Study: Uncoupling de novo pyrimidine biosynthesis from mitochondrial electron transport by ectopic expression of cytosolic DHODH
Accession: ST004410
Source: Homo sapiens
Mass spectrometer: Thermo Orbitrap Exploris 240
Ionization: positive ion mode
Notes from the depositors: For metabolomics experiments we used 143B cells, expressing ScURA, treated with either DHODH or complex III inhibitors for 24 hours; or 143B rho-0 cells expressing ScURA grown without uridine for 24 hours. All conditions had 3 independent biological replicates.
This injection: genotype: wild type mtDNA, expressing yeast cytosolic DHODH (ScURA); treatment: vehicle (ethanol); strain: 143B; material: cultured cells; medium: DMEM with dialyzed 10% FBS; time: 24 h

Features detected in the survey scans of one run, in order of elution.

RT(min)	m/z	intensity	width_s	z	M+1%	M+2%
1.10	822.565	2.0e5	8	-	-	-
1.10	678.473	2.0e5	4	-	-	-
1.10	822.637	1.9e5	9	-	-	-
1.10	777.233	1.9e5	6	-	-	-
1.10	776.233	1.7e5	6	-	-	-
1.10	740.558	1.6e5	9	-	-	-
1.10	842.590	1.5e5	8	-	-	-
1.10	92.510	1.5e5	9	-	-	-
1.10	488.325	1.5e5	14	-	-	-
1.10	821.589	1.5e5	8	-	-	-
1.10	412.379	1.4e5	14	-	-	-
1.10	84.062	1.4e5	8	-	-	-
1.10	576.411	1.3e5	8	-	-	-
1.10	81.618	1.3e5	6	-	-	-
1.10	355.070	1.3e5	9	-	-	-
1.10	73.717	8.8e4	6	-	-	-
1.12	754.538	9.6e5	18	1	43	-
1.12	716.559	8.1e5	11	1	58	-
1.12	81.507	6.5e5	11	-	-	-
1.12	772.621	6.5e5	11	-	-	-
1.12	494.348	6.0e5	8	-	-	-
1.12	71.086	5.8e5	12	-	-	-
1.12	692.559	5.7e5	11	-	-	-
1.12	770.571	5.4e5	14	1	60	-
1.12	84.621	5.2e5	12	-	-	-
1.12	84.397	5.1e5	7	-	-	-
1.12	89.843	4.8e5	10	-	-	-
1.12	728.523	4.7e5	11	1	62	-
1.12	776.580	4.4e5	10	1	48	-
1.12	86.952	4.3e5	7	-	-	-
1.12	184.073	4.2e5	12	-	-	-
1.12	504.322	4.1e5	12	-	-	-
1.12	87.176	4.1e5	9	-	-	-
1.12	692.523	3.9e5	12	1	45	-
1.12	798.565	3.3e5	9	1	57	-
1.12	742.539	3.2e5	10	-	-	-
1.12	764.523	3.1e5	11	1	52	-
1.12	261.148	2.8e5	12	-	-	-
1.12	822.601	2.7e5	10	1	40	-
1.12	81.171	2.7e5	10	-	-	-
